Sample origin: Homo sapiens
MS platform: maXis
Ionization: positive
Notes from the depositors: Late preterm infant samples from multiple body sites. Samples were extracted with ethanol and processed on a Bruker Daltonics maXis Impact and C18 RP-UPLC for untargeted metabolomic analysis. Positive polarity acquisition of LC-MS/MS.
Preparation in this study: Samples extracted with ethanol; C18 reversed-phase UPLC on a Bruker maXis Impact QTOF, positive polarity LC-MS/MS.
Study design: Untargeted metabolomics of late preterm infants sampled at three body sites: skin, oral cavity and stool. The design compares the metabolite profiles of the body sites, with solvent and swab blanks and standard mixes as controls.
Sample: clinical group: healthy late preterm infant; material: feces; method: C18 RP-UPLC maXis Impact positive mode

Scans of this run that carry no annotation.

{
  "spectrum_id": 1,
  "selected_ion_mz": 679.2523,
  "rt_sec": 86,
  "ions": [[243.1036,2],[292.1655,3],[337.1069,51],[338.1088,11],[365.0500,2],[365.1373,100],[366.1402,25],[367.1474,4],[435.2240,3],[438.2232,2]]
}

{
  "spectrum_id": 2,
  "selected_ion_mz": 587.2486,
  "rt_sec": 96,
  "ions": [[341.1545,56],[342.1572,12],[343.1657,100],[344.1699,22],[371.1641,21],[373.1763,16],[389.1756,19],[391.1892,16],[407.1878,11],[409.1972,12]]
}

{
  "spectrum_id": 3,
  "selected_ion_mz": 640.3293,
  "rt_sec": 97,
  "ions": [[164.1081,13],[196.1351,18],[277.1919,57],[281.1492,14],[305.1879,33],[307.2045,21],[394.2351,100],[395.2382,24],[406.2328,14],[424.2467,44]]
}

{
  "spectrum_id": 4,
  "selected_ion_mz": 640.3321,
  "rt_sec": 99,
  "ions": [[196.1337,25],[277.1914,53],[278.1981,15],[279.1357,17],[281.1508,18],[305.1890,26],[394.2351,100],[395.2378,26],[406.2362,24],[424.2460,41]]
}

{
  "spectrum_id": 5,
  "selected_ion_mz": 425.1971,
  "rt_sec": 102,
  "ions": [[123.0452,37],[139.0396,100],[147.0453,18],[165.0562,18],[207.0658,18],[223.0955,63],[230.1401,15],[291.0880,32],[341.1579,17],[343.1669,23]]
}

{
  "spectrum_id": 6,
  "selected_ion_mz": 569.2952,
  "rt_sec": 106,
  "ions": [[164.1082,16],[196.1338,19],[210.1129,7],[245.1865,10],[323.1978,100],[324.2019,18],[337.1075,15],[353.2105,13],[371.2187,14],[389.2290,11]]
}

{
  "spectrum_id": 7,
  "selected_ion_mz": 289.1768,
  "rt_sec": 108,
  "ions": [[84.0823,39],[85.0840,5],[119.0504,4],[123.0442,20],[130.0873,100],[139.0405,38],[147.0451,12],[161.0604,4],[207.0659,7],[215.0621,4]]
}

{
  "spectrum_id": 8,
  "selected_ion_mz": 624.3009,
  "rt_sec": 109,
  "ions": [[393.9720,1],[413.9769,1],[415.9738,1],[455.9894,2],[475.9963,2],[477.9910,4],[540.0082,10],[541.0097,1],[558.0187,3],[622.0320,100]]
}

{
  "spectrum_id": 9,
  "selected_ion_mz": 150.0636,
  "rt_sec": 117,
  "ions": [[77.0399,25],[95.0512,29],[105.0361,100],[106.0404,5]]
}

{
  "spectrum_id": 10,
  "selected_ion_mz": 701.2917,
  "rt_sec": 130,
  "ions": [[312.1381,31],[313.1554,32],[340.1310,51],[341.1459,30],[342.1455,22],[370.1425,21],[455.1942,100],[456.2083,43],[468.1808,17],[485.2074,40]]
}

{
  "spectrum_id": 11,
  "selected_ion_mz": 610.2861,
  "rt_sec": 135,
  "ions": [[116.0717,28],[221.1297,100],[249.1243,99],[251.1392,39],[269.1493,21],[279.1337,28],[297.1451,14],[364.1891,65],[365.1936,18],[394.1992,20]]
}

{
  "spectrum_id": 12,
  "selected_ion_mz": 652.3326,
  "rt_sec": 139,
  "ions": [[263.1771,37],[291.1724,45],[293.1868,11],[321.1825,15],[337.1068,100],[338.1106,19],[406.2372,39],[407.1630,9],[407.2393,9],[436.2470,12]]
}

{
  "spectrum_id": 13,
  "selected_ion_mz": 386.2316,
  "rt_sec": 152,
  "ions": [[70.0671,3],[86.0986,3],[98.0967,3],[116.0714,11],[132.0813,17],[144.1029,100],[145.1076,8],[158.1186,10],[178.0873,25],[243.1736,4]]
}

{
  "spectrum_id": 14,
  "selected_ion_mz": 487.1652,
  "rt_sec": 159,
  "ions": [[144.1040,4],[209.0798,45],[210.0851,4],[216.1251,3],[226.0300,3],[241.1454,3],[301.0749,100],[302.0780,16],[303.0748,4],[319.0894,3]]
}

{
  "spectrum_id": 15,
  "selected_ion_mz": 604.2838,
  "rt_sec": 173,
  "ions": [[164.1083,11],[196.1354,6],[230.1401,5],[244.0983,9],[279.1722,8],[357.1833,100],[358.1867,23],[387.1943,9],[405.2051,10],[423.2151,6]]
}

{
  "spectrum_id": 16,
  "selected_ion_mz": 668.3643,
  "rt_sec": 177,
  "ions": [[277.1925,59],[305.1875,28],[307.2038,23],[335.1977,22],[353.1945,24],[422.2673,100],[423.2690,28],[434.2664,26],[452.2779,72],[622.0307,24]]
}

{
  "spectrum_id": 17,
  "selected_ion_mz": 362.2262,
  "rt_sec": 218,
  "ions": [[105.0349,97],[163.0771,100],[164.0820,11],[167.0714,12],[202.1075,10],[233.0920,15],[273.1279,14],[283.1128,12],[345.1828,57],[346.1877,10]]
}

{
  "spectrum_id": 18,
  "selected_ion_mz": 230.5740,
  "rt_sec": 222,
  "ions": [[77.0404,7],[95.0504,11],[105.0351,100],[106.0382,9],[149.0610,55],[150.0645,8],[160.9923,10],[179.0030,21],[197.0140,39],[215.0245,59]]
}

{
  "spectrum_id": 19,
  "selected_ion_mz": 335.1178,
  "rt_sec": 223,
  "ions": [[105.0350,92],[149.0614,20],[163.0292,23],[179.0034,20],[181.0403,16],[197.0141,38],[215.0244,63],[230.0724,100],[267.0565,33],[285.0669,54]]
}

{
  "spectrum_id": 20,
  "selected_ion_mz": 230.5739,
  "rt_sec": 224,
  "ions": [[77.0400,7],[95.0507,12],[105.0350,100],[106.0381,8],[149.0610,52],[150.0650,8],[160.9926,11],[179.0035,20],[197.0139,41],[215.0244,65]]
}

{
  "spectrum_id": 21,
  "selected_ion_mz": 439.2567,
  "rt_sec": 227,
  "ions": [[87.0470,4],[89.0609,22],[133.0871,21],[177.1161,6],[231.0999,7],[233.0802,100],[283.0284,6],[301.0992,5],[437.2199,11],[437.2542,21]]
}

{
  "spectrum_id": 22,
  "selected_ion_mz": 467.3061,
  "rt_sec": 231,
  "ions": [[89.0618,17],[103.0425,7],[133.0875,24],[194.1185,8],[285.1613,19],[343.1684,13],[344.1766,100],[345.1794,29],[385.2134,8],[465.2490,20]]
}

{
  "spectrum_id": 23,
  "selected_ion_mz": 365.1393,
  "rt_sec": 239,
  "ions": [[107.0872,28],[131.0886,20],[277.0999,27],[299.0838,23],[317.0939,45],[347.1832,45],[349.2002,41],[363.1811,87],[363.2151,78],[365.1373,100]]
}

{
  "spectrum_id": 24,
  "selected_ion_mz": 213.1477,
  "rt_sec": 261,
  "ions": [[77.0403,10],[95.0509,12],[105.0348,100],[105.0715,3],[106.0374,13],[149.0176,2],[149.0614,55],[150.0645,7],[166.1225,4],[213.1463,4]]
}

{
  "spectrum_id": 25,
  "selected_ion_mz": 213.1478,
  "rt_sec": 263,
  "ions": [[77.0402,9],[84.9620,1],[95.0501,13],[105.0351,100],[105.0719,1],[106.0374,7],[149.0609,41],[150.0640,6],[166.1240,2],[213.1470,2]]
}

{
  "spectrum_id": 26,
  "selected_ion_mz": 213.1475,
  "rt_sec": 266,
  "ions": [[77.0404,11],[95.0505,15],[95.0865,2],[105.0348,100],[105.0714,2],[106.0384,8],[107.0876,2],[133.1015,2],[149.0609,46],[150.0653,5]]
}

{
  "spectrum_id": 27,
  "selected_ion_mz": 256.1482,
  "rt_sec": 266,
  "ions": [[85.0302,9],[91.0559,5],[95.0509,6],[105.0351,100],[106.0372,5],[162.1132,10],[163.0764,52],[164.0801,4],[197.0151,7],[215.0239,11]]
}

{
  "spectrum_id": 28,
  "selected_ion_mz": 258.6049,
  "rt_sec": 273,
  "ions": [[95.0500,4],[105.0347,100],[106.0376,10],[160.9927,7],[163.0766,33],[164.0796,5],[179.0025,17],[197.0132,33],[215.0239,49],[216.0267,4]]
}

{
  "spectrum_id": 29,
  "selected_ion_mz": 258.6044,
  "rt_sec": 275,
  "ions": [[95.0503,7],[105.0344,100],[106.0379,8],[151.0278,4],[160.9931,5],[163.0764,33],[179.0020,17],[197.0135,31],[215.0237,48],[216.0281,4]]
}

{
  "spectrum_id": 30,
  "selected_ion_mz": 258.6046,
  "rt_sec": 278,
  "ions": [[105.0346,100],[106.0375,8],[160.9922,15],[162.1136,6],[163.0766,36],[179.0025,35],[197.0132,69],[215.0235,100],[216.0279,9],[233.0344,6]]
}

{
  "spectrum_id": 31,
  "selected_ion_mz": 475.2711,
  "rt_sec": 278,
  "ions": [[105.0345,19],[117.0920,9],[163.0763,100],[164.0797,9],[239.1293,33],[240.1319,3],[281.2281,8],[282.2310,3],[299.2379,8],[300.2415,2]]
}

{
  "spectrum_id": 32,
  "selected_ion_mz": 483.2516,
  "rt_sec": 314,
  "ions": [[85.0308,4],[149.0959,5],[162.1127,100],[163.1136,11],[209.1131,5],[261.1092,9],[322.1470,5],[424.1768,15],[481.2358,11],[483.2516,4]]
}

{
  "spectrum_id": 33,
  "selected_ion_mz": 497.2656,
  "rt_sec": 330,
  "ions": [[85.0286,4],[228.0313,4],[261.1087,3],[336.1602,11],[354.1713,26],[355.1747,6],[438.1922,100],[439.1962,27],[440.1927,8],[497.2643,5]]
}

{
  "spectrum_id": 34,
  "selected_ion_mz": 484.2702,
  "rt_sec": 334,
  "ions": [[85.0279,29],[105.0697,10],[119.0857,11],[130.0861,12],[133.1009,9],[144.1015,14],[162.1117,27],[189.1625,19],[394.2913,17],[484.2701,100]]
}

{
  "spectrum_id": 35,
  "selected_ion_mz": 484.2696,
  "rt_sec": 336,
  "ions": [[85.0285,39],[105.0706,9],[119.0852,12],[130.0854,9],[133.1004,13],[144.1005,20],[189.1628,19],[274.1087,11],[394.2915,13],[484.2693,100]]
}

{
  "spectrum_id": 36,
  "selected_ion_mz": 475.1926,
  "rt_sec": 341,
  "ions": [[105.0336,15],[149.0229,4],[149.0587,100],[150.0635,13],[163.0749,8],[193.0485,4],[193.0844,7],[257.0983,5],[361.1204,3],[473.2472,4]]
}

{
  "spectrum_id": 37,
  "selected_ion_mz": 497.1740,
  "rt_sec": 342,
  "ions": [[129.0513,4],[233.0762,28],[234.0796,4],[261.1064,1],[277.0656,9],[278.0703,2],[375.1385,1],[381.0915,26],[382.0959,6],[497.1739,100]]
}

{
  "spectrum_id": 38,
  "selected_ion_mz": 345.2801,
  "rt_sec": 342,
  "ions": [[85.0285,100],[86.0322,5],[95.0859,3],[105.0332,8],[144.1015,14],[163.0746,8],[183.1726,7],[285.2044,15],[286.2074,3],[345.2798,10]]
}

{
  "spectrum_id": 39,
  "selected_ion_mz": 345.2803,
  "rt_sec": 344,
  "ions": [[85.0285,100],[86.0319,6],[105.0328,19],[144.1012,15],[163.0735,15],[164.0778,3],[183.1730,5],[285.2039,11],[286.2072,3],[345.2794,9]]
}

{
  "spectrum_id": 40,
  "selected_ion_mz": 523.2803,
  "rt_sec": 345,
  "ions": [[85.0288,5],[162.1109,3],[171.1184,3],[362.1756,10],[380.1858,17],[381.1884,5],[464.2064,100],[465.2091,29],[466.2089,8],[523.2795,6]]
}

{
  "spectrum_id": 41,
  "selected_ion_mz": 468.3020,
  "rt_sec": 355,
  "ions": [[86.0960,4],[104.1065,20],[124.9986,6],[163.0728,7],[184.0711,100],[185.0735,5],[261.1064,6],[285.2369,6],[465.2737,6],[468.2997,14]]
}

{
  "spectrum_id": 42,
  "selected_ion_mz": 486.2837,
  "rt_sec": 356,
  "ions": [[85.0281,26],[109.0988,13],[121.1010,11],[130.0859,11],[162.1116,100],[163.0723,12],[277.2124,10],[396.3079,9],[468.2714,9],[486.2834,77]]
}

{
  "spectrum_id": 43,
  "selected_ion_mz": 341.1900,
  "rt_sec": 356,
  "ions": [[95.0493,6],[105.0329,92],[106.0360,7],[109.1011,13],[136.9207,7],[137.0953,8],[163.0741,100],[247.0860,5],[285.1258,6],[341.1898,17]]
}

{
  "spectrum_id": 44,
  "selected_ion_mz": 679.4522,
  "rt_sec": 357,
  "ions": [[335.2165,2],[337.1008,7],[338.1076,1],[363.1181,1],[365.1327,20],[365.2239,2],[366.1381,4],[367.2062,6],[677.3666,1],[679.4546,100]]
}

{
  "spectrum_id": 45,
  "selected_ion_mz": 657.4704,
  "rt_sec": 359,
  "ions": [[117.0905,5],[149.0586,7],[334.0932,6],[337.1017,52],[338.1048,100],[339.1067,97],[340.1107,47],[341.1111,8],[469.0428,10],[619.2209,15]]
}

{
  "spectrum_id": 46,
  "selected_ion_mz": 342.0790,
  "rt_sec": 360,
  "ions": [[105.0331,100],[106.0359,8],[149.0582,66],[150.9824,21],[163.0742,8],[168.9924,8],[195.0093,10],[212.9823,17],[238.9979,19],[283.0234,21]]
}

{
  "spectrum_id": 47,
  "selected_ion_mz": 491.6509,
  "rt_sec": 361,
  "ions": [[105.0329,38],[149.0584,62],[215.0205,11],[285.0616,9],[334.0931,100],[335.0960,12],[371.0762,12],[389.0864,9],[475.1016,28],[476.1049,9]]
}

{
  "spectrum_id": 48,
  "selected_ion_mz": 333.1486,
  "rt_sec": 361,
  "ions": [[105.0329,30],[106.0362,2],[149.0584,100],[150.0617,11],[178.9999,1],[197.0104,3],[215.0205,4]]
}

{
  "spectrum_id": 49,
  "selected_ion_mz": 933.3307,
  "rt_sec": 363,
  "ions": [[451.0323,2],[469.0420,9],[470.0455,2],[619.2180,100],[620.2208,36],[621.2200,10],[622.2214,2],[623.2118,2],[637.2280,12],[638.2322,4]]
}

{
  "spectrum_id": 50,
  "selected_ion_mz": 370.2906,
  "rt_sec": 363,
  "ions": [[85.0285,100],[86.0325,6],[105.0323,13],[107.0846,7],[121.1005,8],[144.1002,16],[149.0580,52],[191.1773,7],[311.2168,12],[370.2905,52]]
}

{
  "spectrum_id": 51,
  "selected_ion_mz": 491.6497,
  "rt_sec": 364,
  "ions": [[105.0326,40],[149.0580,63],[215.0200,12],[285.0605,9],[334.0926,100],[335.0951,13],[371.0756,13],[389.0857,10],[475.1006,29],[476.1042,8]]
}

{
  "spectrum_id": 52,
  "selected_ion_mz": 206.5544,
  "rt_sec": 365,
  "ions": [[77.0393,13],[95.0486,20],[105.0336,100],[106.0364,12],[116.9976,7],[150.9781,7],[160.9881,13],[178.9980,43],[179.9980,5],[197.0106,65]]
}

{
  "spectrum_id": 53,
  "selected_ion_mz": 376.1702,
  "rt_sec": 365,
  "ions": [[105.0328,23],[106.0360,2],[149.0580,100],[150.0615,11]]
}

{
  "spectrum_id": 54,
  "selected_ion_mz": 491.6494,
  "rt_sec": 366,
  "ions": [[105.0323,43],[149.0578,67],[184.0708,21],[215.0204,14],[285.0600,11],[334.0918,100],[335.0944,10],[371.0760,13],[389.0860,9],[475.1001,26]]
}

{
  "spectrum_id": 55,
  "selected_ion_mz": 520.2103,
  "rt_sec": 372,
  "ions": [[99.0430,3],[105.0322,11],[149.0576,100],[150.0607,11],[184.0704,15],[193.0833,6],[271.0710,1],[333.0894,1],[334.0869,1],[337.1228,5]]
}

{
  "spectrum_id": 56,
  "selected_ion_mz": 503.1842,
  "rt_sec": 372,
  "ions": [[99.0432,3],[105.0323,12],[106.0356,1],[149.0576,100],[150.0611,10],[193.0829,4],[282.0803,2],[337.1230,2]]
}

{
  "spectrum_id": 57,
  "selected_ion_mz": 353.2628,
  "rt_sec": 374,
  "ions": [[81.0699,37],[93.0685,37],[95.0848,41],[105.0682,37],[107.0834,66],[135.1140,44],[145.0980,39],[149.1302,37],[233.0753,100],[261.2184,80]]
}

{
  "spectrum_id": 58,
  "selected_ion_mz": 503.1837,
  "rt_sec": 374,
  "ions": [[95.0836,2],[99.0416,3],[105.0329,13],[149.0575,100],[150.0608,11],[163.0736,4],[193.0841,4],[282.0801,2],[501.2768,4],[501.3262,2]]
}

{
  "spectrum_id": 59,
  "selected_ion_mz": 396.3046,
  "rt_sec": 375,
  "ions": [[81.0721,7],[85.0279,100],[95.0845,9],[109.1015,7],[144.0997,22],[147.1147,7],[149.0575,9],[217.1922,8],[373.2225,7],[396.3047,85]]
}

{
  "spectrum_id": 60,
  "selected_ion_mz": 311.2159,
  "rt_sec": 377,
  "ions": [[81.0707,4],[95.0467,3],[95.0842,5],[105.0323,54],[105.0683,4],[107.0834,5],[121.0979,3],[135.0776,3],[149.0576,100],[293.2065,30]]
}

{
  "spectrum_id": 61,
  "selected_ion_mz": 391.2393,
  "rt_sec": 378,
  "ions": [[105.0334,3],[149.0572,7],[155.1035,4],[229.0744,3],[233.0667,5],[389.2311,3],[391.2390,100]]
}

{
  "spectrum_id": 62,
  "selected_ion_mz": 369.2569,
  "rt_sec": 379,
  "ions": [[81.0708,22],[91.0541,22],[93.0690,24],[95.0851,21],[109.0992,20],[133.0999,26],[135.1155,47],[151.1096,54],[179.1402,100],[277.2102,42]]
}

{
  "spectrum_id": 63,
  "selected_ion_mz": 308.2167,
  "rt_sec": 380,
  "ions": [[122.0576,5],[125.0947,8],[164.1041,95],[165.1068,10],[178.1195,8],[192.1350,100],[193.1382,12],[262.2128,9],[290.2054,16],[293.2054,11]]
}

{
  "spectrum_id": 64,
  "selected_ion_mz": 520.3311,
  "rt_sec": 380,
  "ions": [[86.0958,5],[104.1056,25],[124.9980,7],[163.0741,4],[184.0702,100],[185.0747,6],[258.1058,3],[305.0940,3],[502.3209,5],[520.3309,20]]
}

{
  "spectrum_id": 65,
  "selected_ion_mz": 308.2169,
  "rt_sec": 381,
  "ions": [[107.0826,6],[122.0582,8],[138.1255,7],[164.1043,100],[165.1082,10],[178.1202,9],[192.1351,80],[193.1383,10],[262.2136,7],[290.2058,15]]
}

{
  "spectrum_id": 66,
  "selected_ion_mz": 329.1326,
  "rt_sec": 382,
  "ions": [[91.0526,4],[105.0322,28],[106.0359,1],[109.0621,1],[119.0476,48],[120.0502,4],[149.0574,100],[150.0589,6],[163.0727,76],[164.0770,6]]
}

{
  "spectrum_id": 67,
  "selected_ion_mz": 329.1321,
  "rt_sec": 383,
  "ions": [[91.0526,2],[95.0846,2],[105.0324,22],[119.0475,45],[120.0483,3],[125.0949,2],[149.0573,100],[150.0601,4],[163.0723,55],[164.0759,5]]
}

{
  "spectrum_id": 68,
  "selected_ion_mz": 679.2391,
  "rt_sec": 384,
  "ions": [[337.0982,41],[338.1021,10],[351.1141,100],[352.1159,21],[353.1200,2],[365.1288,71],[365.2235,3],[366.1342,16],[367.1387,2],[677.3902,5]]
}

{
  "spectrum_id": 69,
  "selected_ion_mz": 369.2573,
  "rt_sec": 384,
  "ions": [[81.0330,28],[93.0694,21],[95.0486,23],[107.0844,26],[133.0992,29],[147.1145,22],[151.1090,100],[165.1246,36],[249.2159,21],[277.2115,60]]
}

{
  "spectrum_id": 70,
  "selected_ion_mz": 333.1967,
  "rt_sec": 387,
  "ions": [[95.0449,2],[95.0852,2],[105.0312,33],[106.0352,3],[149.0573,100],[150.0613,10],[197.0094,3],[215.0165,3],[331.1819,8],[333.1961,6]]
}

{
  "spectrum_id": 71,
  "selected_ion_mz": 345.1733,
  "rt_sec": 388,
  "ions": [[93.0658,3],[105.0323,62],[106.0381,5],[163.0717,47],[164.0755,6],[215.0396,11],[233.0505,16],[275.1458,3],[289.1118,51],[345.1726,100]]
}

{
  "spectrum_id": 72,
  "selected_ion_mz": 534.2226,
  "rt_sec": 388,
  "ions": [[105.0319,8],[113.0573,2],[149.0572,100],[150.0605,12],[193.0817,10],[194.0848,1],[347.1010,2],[351.1369,4],[352.1416,1],[417.1377,1]]
}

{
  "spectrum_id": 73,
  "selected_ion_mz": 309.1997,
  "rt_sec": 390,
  "ions": [[95.0830,6],[105.0318,7],[107.0854,8],[123.0410,7],[149.0573,8],[151.1073,7],[165.0884,100],[166.0910,13],[179.1045,11],[193.1170,10]]
}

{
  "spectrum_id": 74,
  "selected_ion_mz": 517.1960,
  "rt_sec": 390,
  "ions": [[104.1072,10],[105.0314,11],[146.9799,5],[149.0567,100],[150.0589,10],[184.0699,5],[313.2685,5],[459.2409,41],[460.2431,10],[515.2891,9]]
}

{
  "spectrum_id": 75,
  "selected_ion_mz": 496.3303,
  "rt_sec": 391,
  "ions": [[86.0956,5],[104.1052,24],[105.1087,2],[124.9975,7],[184.0699,100],[185.0730,7],[258.1049,3],[313.2680,5],[478.3207,4],[496.3304,17]]
}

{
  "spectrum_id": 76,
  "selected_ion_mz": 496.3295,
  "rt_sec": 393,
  "ions": [[86.0953,6],[104.1050,24],[105.1090,2],[124.9977,7],[184.0696,100],[185.0724,6],[258.1047,3],[313.2675,5],[478.3198,4],[496.3294,17]]
}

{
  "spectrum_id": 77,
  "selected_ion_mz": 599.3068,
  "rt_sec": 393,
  "ions": [[98.9826,5],[109.0984,3],[121.0971,3],[155.0071,15],[173.0165,5],[265.2481,5],[335.0652,3],[339.2824,100],[340.2859,26],[341.2887,3]]
}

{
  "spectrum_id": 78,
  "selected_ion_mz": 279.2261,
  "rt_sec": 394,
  "ions": [[67.0546,35],[79.0537,22],[81.0692,90],[93.0685,19],[95.0843,100],[107.0843,18],[109.0996,38],[121.0996,18],[131.0827,22],[173.1303,14]]
}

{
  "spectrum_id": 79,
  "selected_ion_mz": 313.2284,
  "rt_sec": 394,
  "ions": [[77.0373,1],[95.0477,1],[105.0317,40],[106.0351,1],[149.0569,100],[150.0598,4],[313.2281,12]]
}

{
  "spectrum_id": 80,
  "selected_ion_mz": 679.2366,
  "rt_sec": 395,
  "ions": [[335.1824,9],[337.0977,100],[338.1010,21],[339.1038,2],[353.1914,7],[365.1283,61],[366.1308,13],[367.1310,2],[659.3098,4],[677.3225,4]]
}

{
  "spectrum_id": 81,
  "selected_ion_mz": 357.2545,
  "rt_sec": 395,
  "ions": [[77.0391,1],[95.0469,1],[105.0317,85],[106.0342,5],[163.0720,100],[164.0755,3],[197.0059,2],[215.0207,1],[355.2717,2],[357.2536,80]]
}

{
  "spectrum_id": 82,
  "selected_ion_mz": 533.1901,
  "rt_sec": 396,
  "ions": [[105.0317,99],[106.0353,8],[163.0721,79],[197.0081,9],[215.0181,13],[362.1201,81],[399.1031,11],[503.1269,100],[504.1308,28],[521.1368,13]]
}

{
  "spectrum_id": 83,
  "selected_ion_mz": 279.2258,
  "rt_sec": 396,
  "ions": [[67.0545,31],[79.0542,29],[81.0687,89],[93.0680,32],[95.0841,100],[109.0999,28],[131.0824,15],[178.9985,14],[197.0077,16],[215.0164,25]]
}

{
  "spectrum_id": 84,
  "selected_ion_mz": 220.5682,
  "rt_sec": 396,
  "ions": [[77.0385,8],[95.0470,23],[105.0315,79],[106.0356,9],[150.9811,21],[160.9873,10],[168.9935,14],[178.9979,36],[197.0076,49],[215.0185,100]]
}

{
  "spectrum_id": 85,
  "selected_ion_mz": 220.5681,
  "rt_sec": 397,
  "ions": [[77.0378,14],[95.0459,10],[105.0324,83],[150.9801,26],[160.9852,9],[168.9913,11],[178.9972,22],[197.0076,75],[215.0187,100],[216.0183,8]]
}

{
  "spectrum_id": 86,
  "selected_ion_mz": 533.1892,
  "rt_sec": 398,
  "ions": [[105.0316,100],[106.0350,9],[163.0718,79],[164.0763,10],[215.0166,15],[362.1199,80],[399.1026,11],[503.1264,99],[504.1304,30],[521.1341,15]]
}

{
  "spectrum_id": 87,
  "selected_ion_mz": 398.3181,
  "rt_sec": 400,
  "ions": [[85.0270,100],[86.0319,5],[105.0318,7],[135.1136,6],[144.0990,12],[149.0568,6],[215.0181,7],[237.2139,6],[339.2438,18],[398.3180,92]]
}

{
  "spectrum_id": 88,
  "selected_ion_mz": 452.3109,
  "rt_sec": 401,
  "ions": [[89.0582,20],[107.0686,11],[145.1193,32],[155.0671,100],[157.0825,22],[163.1285,41],[173.0765,13],[217.1015,15],[255.1541,11],[317.1908,23]]
}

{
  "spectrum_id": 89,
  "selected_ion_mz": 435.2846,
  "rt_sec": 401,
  "ions": [[89.0584,17],[111.0419,16],[145.1187,14],[155.0662,100],[156.0693,8],[157.0818,15],[163.1299,14],[173.0777,15],[266.2794,9],[317.1873,10]]
}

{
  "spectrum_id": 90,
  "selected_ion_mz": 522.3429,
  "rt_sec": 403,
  "ions": [[86.0949,4],[104.1050,24],[124.9966,7],[184.0692,100],[185.0719,7],[258.1065,3],[339.2811,7],[340.2883,1],[504.3345,4],[522.3439,21]]
}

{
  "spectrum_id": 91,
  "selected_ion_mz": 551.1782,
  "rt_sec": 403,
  "ions": [[105.0316,11],[149.0564,100],[150.0597,12],[163.0719,3],[193.0812,8]]
}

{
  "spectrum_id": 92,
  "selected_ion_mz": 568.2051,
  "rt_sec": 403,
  "ions": [[105.0314,10],[149.0564,100],[150.0608,12],[163.0734,2],[193.0812,11],[233.0709,3],[295.0671,3],[381.0820,3],[565.3375,1],[566.3246,2]]
}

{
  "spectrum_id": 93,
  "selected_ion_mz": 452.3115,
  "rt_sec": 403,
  "ions": [[105.0304,40],[111.0432,22],[145.1183,25],[155.0672,100],[157.0820,19],[163.0715,23],[163.1300,36],[173.0775,20],[317.1888,23],[331.1430,74]]
}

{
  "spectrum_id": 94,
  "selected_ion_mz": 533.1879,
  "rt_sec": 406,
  "ions": [[105.0314,85],[163.0717,100],[164.0749,13],[301.1024,29],[362.1191,72],[381.0921,13],[399.1017,50],[503.1257,78],[504.1286,25],[521.1359,30]]
}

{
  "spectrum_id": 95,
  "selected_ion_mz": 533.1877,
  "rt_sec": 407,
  "ions": [[105.0313,93],[163.0714,100],[164.0745,12],[215.0173,15],[301.1020,25],[362.1185,61],[399.1012,51],[503.1254,73],[504.1283,23],[521.1348,24]]
}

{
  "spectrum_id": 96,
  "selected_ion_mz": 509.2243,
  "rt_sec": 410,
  "ions": [[105.0312,86],[163.0711,100],[184.0692,18],[215.0173,16],[301.1014,29],[362.1184,68],[399.1018,54],[400.1033,14],[503.1246,73],[504.1296,24]]
}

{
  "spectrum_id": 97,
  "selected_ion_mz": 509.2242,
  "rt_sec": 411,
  "ions": [[104.1050,16],[105.0312,93],[163.0713,100],[184.0676,25],[215.0180,19],[301.1033,31],[362.1178,72],[399.1002,51],[503.1244,77],[504.1273,22]]
}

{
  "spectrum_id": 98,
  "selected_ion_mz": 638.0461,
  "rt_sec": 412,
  "ions": [[89.0576,55],[121.0616,35],[133.0826,100],[144.0734,38],[166.0849,33],[177.1071,51],[247.1988,44],[291.2236,34],[407.1923,31],[451.2177,40]]
}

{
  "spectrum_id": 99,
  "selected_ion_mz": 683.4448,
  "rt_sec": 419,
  "ions": [[89.0627,56],[121.0680,35],[133.0895,100],[165.0957,22],[177.1170,46],[247.2122,59],[291.2394,37],[680.4178,98],[680.9198,65],[681.4222,36]]
}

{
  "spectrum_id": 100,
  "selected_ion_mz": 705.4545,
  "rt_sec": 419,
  "ions": [[89.0626,50],[121.0681,29],[133.0898,100],[144.0811,25],[177.1169,50],[247.2118,58],[291.2392,45],[702.4315,94],[702.9333,72],[703.4343,35]]
}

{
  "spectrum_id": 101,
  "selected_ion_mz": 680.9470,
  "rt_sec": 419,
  "ions": [[89.0627,57],[121.0680,34],[133.0895,100],[144.0808,24],[165.0953,21],[166.0952,20],[177.1168,48],[247.2118,67],[291.2394,49],[451.2414,22]]
}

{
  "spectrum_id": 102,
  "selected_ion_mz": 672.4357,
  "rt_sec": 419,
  "ions": [[89.0627,64],[121.0679,26],[133.0897,100],[144.0811,27],[177.1166,49],[247.2120,72],[291.2389,51],[407.2149,32],[451.2402,38],[495.2683,23]]
}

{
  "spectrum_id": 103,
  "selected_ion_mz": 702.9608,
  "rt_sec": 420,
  "ions": [[89.0625,56],[121.0678,30],[133.0895,100],[144.0815,28],[165.0951,20],[166.0954,21],[177.1167,51],[247.2121,67],[291.2396,46],[451.2423,22]]
}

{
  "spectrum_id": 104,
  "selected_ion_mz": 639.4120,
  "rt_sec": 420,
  "ions": [[89.0626,47],[121.0683,34],[133.0897,68],[177.1168,34],[247.2120,49],[291.2392,29],[451.2420,17],[636.3917,100],[636.8937,72],[637.3947,33]]
}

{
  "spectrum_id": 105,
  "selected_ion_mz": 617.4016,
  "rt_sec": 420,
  "ions": [[89.0628,39],[121.0681,28],[133.0896,64],[177.1169,32],[247.2119,44],[291.2400,21],[540.0199,25],[614.3779,100],[614.8797,64],[615.3818,32]]
}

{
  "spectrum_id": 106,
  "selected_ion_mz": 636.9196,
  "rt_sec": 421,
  "ions": [[89.0627,66],[121.0683,47],[133.0896,100],[144.0816,30],[165.0955,25],[166.0947,23],[177.1167,51],[247.2121,74],[291.2385,48],[451.2427,28]]
}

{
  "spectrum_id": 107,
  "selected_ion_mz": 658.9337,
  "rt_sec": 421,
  "ions": [[89.0627,62],[121.0682,39],[133.0894,100],[144.0815,25],[165.0950,23],[166.0940,23],[177.1169,49],[247.2120,68],[291.2393,46],[451.2419,26]]
}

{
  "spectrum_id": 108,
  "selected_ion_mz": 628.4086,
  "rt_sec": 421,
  "ions": [[89.0629,61],[121.0680,28],[133.0894,100],[144.0814,22],[177.1172,46],[247.2122,75],[291.2395,41],[407.2131,32],[451.2414,38],[495.2691,21]]
}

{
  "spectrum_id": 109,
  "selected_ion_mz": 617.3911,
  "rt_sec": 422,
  "ions": [[89.0626,8],[121.0680,5],[133.0894,10],[177.1170,5],[247.2116,6],[540.0192,6],[614.3765,15],[614.8771,10],[615.3803,5],[617.3859,100]]
}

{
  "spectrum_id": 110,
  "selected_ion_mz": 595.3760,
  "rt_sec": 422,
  "ions": [[89.0622,5],[121.0678,5],[133.0894,10],[177.1167,4],[247.2123,6],[291.2391,3],[592.3628,16],[592.8646,9],[593.3675,6],[595.3723,100]]
}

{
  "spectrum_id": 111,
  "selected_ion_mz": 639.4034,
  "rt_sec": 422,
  "ions": [[89.0627,6],[121.0677,5],[133.0894,10],[177.1167,6],[247.2115,6],[291.2392,4],[636.3898,13],[636.8939,10],[637.3953,5],[639.4000,100]]
}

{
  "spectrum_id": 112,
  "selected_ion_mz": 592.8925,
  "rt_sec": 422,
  "ions": [[89.0627,71],[121.0680,62],[133.0894,100],[144.0811,27],[165.0947,27],[166.0951,27],[177.1163,50],[247.2117,76],[291.2377,41],[451.2411,35]]
}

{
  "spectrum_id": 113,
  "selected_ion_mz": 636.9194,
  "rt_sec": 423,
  "ions": [[89.0626,59],[121.0681,39],[133.0894,100],[144.0811,28],[147.0840,22],[177.1165,46],[247.2118,61],[291.2391,40],[337.1126,24],[451.2398,25]]
}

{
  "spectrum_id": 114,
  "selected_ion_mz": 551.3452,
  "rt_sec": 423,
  "ions": [[89.0631,9],[121.0676,8],[133.0895,9],[177.1172,5],[247.2128,7],[407.2139,4],[548.3340,17],[548.8357,12],[549.3370,7],[551.3438,100]]
}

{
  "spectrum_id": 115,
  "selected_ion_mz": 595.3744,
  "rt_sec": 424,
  "ions": [[89.0622,7],[121.0680,7],[133.0890,9],[177.1169,5],[247.2120,5],[291.2384,3],[592.3633,13],[592.8643,9],[593.3646,5],[595.3717,100]]
}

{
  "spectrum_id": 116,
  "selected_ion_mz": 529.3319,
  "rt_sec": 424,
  "ions": [[89.0623,6],[121.0687,7],[133.0898,9],[177.1159,4],[247.2110,6],[407.2129,4],[526.3209,18],[526.8230,13],[527.3232,6],[529.3306,100]]
}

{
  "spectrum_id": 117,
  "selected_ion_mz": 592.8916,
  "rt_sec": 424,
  "ions": [[89.0623,67],[121.0684,59],[133.0893,100],[144.0805,30],[147.0842,31],[149.0999,28],[165.0948,30],[177.1164,57],[247.2115,66],[291.2390,49]]
}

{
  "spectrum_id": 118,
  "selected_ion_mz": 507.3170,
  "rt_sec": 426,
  "ions": [[89.0626,12],[121.0684,14],[133.0900,13],[149.0637,7],[177.1160,8],[247.2098,6],[504.3094,27],[504.8080,17],[505.3120,9],[507.3223,100]]
}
